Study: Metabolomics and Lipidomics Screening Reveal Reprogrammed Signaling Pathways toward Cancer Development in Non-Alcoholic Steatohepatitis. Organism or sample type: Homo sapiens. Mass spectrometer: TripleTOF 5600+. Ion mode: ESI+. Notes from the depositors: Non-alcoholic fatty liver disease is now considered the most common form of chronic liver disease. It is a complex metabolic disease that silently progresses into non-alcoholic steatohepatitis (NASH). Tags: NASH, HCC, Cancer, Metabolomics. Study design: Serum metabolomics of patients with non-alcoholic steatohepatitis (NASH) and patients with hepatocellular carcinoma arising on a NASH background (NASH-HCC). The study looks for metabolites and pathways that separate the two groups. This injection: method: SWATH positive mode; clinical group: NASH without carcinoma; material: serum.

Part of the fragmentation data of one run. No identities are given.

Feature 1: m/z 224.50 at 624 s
strong (>30%): 149.0230 165.0532 205.1585 220.1808
medium (5-30%): 73.0642 93.0681 145.1015 155.0659 159.0634 173.0795 183.0945 207.1673 217.1071 222.1120

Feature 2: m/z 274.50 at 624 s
strong (>30%): 149.0246
medium (5-30%): 150.0273 205.0871 227.1206 241.0977 255.1151 260.1654
weak (<5%): 121.0303 183.0878 185.0834 197.1112 212.1008 225.0986 240.0919

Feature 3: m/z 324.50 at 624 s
strong (>30%): 241.0981 255.1141 283.1087 301.1187
medium (5-30%): 201.0489 212.0966 213.1046 226.0739 227.1183 240.0884 256.1171 284.1117 302.1235 305.0931

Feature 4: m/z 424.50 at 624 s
strong (>30%): 112.8935 133.0847 185.1168 207.0326 221.0803 295.1045 299.1384 385.1486 393.0775 409.0573 409.1842 413.2631 415.2550 420.2611

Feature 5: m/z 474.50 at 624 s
strong (>30%): 288.1649 295.1048 341.0184 369.1226 429.0866 430.0877 431.0878 445.1210 446.1154 453.2189 459.2840 463.2891 464.1920 465.1977

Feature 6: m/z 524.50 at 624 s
strong (>30%): 281.0518 503.1068
medium (5-30%): 133.0865 147.0656 221.0831 282.0536 283.0525 415.0407 503.3107 504.1056 511.2684 519.1396 520.3356 521.2482

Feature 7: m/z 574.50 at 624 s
strong (>30%): 133.0870 567.2788 569.2836
medium (5-30%): 89.0608 331.2327 355.1309 551.3176 553.2695 560.3206 561.3734 562.3901 564.3737 565.2650 568.2810

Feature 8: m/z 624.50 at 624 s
strong (>30%): 355.0687 610.1811 611.1840 611.3034 612.1765 612.2998 613.3083 617.4654 619.4854 620.4916
medium (5-30%): 221.0835 614.3334 615.4517 618.4736

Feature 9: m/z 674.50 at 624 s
strong (>30%): 355.1285 651.2834
medium (5-30%): 133.0859 323.1004 356.1287 429.0860 464.2964 641.3317 652.3103 655.3247 657.3658 662.3051 664.4263 669.3210

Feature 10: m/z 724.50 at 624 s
strong (>30%): 371.1006 393.0832 713.3419
medium (5-30%): 177.0879 372.1075 377.1087 699.7841 701.3654 703.2332 707.3226 708.4311 714.3766 717.3756 718.4345

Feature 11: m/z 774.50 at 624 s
strong (>30%): 751.4703 752.3033 752.4649 757.4100 758.2346 759.2403 759.4058 760.2282 760.4415 761.3839 768.4915 771.3728
medium (5-30%): 753.4513 758.4247

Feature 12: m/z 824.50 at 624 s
strong (>30%): 817.4199
medium (5-30%): 427.2484 801.4062 802.4139 803.4150 804.7246 806.4417 812.5210 812.7769 813.4128 819.3767 819.4343 820.4774 824.5078

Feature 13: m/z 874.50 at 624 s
strong (>30%): 839.5222 852.5224 853.3088 853.4995 856.5421 857.5394 858.1802 860.5164 861.5083 862.4960 863.4412 863.5504 868.4908 870.5453

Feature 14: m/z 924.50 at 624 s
strong (>30%): 905.5388 921.5001 922.5056
medium (5-30%): 900.5735 901.5684 902.2985 903.5310 904.5496 905.3560 907.7587 912.4992 917.4456 918.4522 922.7552

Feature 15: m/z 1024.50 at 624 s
strong (>30%): 1001.6044 1001.8247 1003.2547 1004.1320 1007.0970 1008.4911 1008.8264 1011.5865 1012.0804 1014.2863 1019.6371 1019.8566 1021.5179 1022.5467

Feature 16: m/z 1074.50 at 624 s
strong (>30%): 1053.5941 1054.4043 1056.4059 1063.2643 1063.6340 1065.5715 1066.5579 1067.5480 1070.8307 1071.6740
medium (5-30%): 1051.4161 1055.0836 1055.3256 1060.8446

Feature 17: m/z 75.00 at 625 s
strong (>30%): 59.0502
medium (5-30%): 52.0314 53.0022 58.0645 58.8711 60.0542 60.0807 61.0385 65.0343 69.0446 72.0805
weak (<5%): 55.0543 56.0506 57.0637

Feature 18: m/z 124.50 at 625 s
strong (>30%): 58.0644 118.0870
medium (5-30%): 59.0495 59.0710 65.0390 70.0657 72.0821 73.0655 84.0818 93.0620 114.0683 117.0653 119.0909 121.0270

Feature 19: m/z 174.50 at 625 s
strong (>30%): 135.0433 149.0237 162.1120
medium (5-30%): 73.0649 130.0861 135.1002 150.0258 157.0941 163.0390 163.1182 166.0855 170.0952 171.1039 171.1466

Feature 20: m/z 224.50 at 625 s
strong (>30%): 77.0393 93.0707 149.0250 159.0661 177.0535 205.1582
medium (5-30%): 73.0650 91.0552 105.0712 145.1051 165.0582 218.2063 219.1804 220.1838

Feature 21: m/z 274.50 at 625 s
strong (>30%): 149.0239
medium (5-30%): 150.0269 205.0838 240.0909 241.0955 255.1137 260.1675
weak (<5%): 121.0278 183.0907 185.0828 212.0964 227.1199 261.1721 270.2790

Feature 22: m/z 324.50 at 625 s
strong (>30%): 241.0971 255.1129 283.1090 301.1213
medium (5-30%): 198.0791 201.0468 212.0962 213.1014 227.1169 240.0905 256.1155 284.1131 302.1250 305.0956

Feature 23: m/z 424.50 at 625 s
strong (>30%): 89.0588 133.0860 147.0661 207.0345 221.0839 295.1008 299.1372 301.1186 405.1736 407.1527 409.0535 409.1805 412.2765 420.2614

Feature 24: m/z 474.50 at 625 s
strong (>30%): 133.0860 207.0344 221.0858 288.1611 341.0169 429.0847 445.1210 446.1214 453.2132 459.2834 462.1501 463.2879 464.1952
medium (5-30%): 369.1263

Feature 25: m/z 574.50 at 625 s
strong (>30%): 565.2542 567.2725 569.2842
medium (5-30%): 133.0853 177.1094 344.1704 551.2964 553.3002 559.4705 560.2985 561.3852 563.2460 564.3476 568.2744

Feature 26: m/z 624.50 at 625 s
strong (>30%): 355.0645 610.1813 611.3036 613.3126 617.4602 619.4879 620.4885
medium (5-30%): 607.4283 611.1759 612.1862 612.3096 613.1815 615.4366 618.4642

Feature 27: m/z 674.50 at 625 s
strong (>30%): 355.1253 651.3006
medium (5-30%): 133.0845 323.1000 356.1307 429.0865 464.3005 640.3300 657.3609 662.3017 663.4087 668.3434 669.3131 670.3030

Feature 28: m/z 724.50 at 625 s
strong (>30%): 371.1021 393.0832 713.3397
medium (5-30%): 372.1054 377.1098 701.3750 706.2742 708.4413 709.4422 710.2570 712.3714 717.3597 718.4207 722.4408

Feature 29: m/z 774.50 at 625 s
strong (>30%): 735.4297 751.2866 751.4673 752.4684 753.4678 757.3943 758.2228 759.2117 759.4016 760.2259 761.2245 762.4232 766.4701 768.4886

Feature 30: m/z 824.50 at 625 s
strong (>30%): 812.4979 817.4142
medium (5-30%): 429.2180 797.4997 801.4600 806.4470 807.4964 809.7050 813.2919 813.4461 813.8281 817.3024 818.4041 819.4656
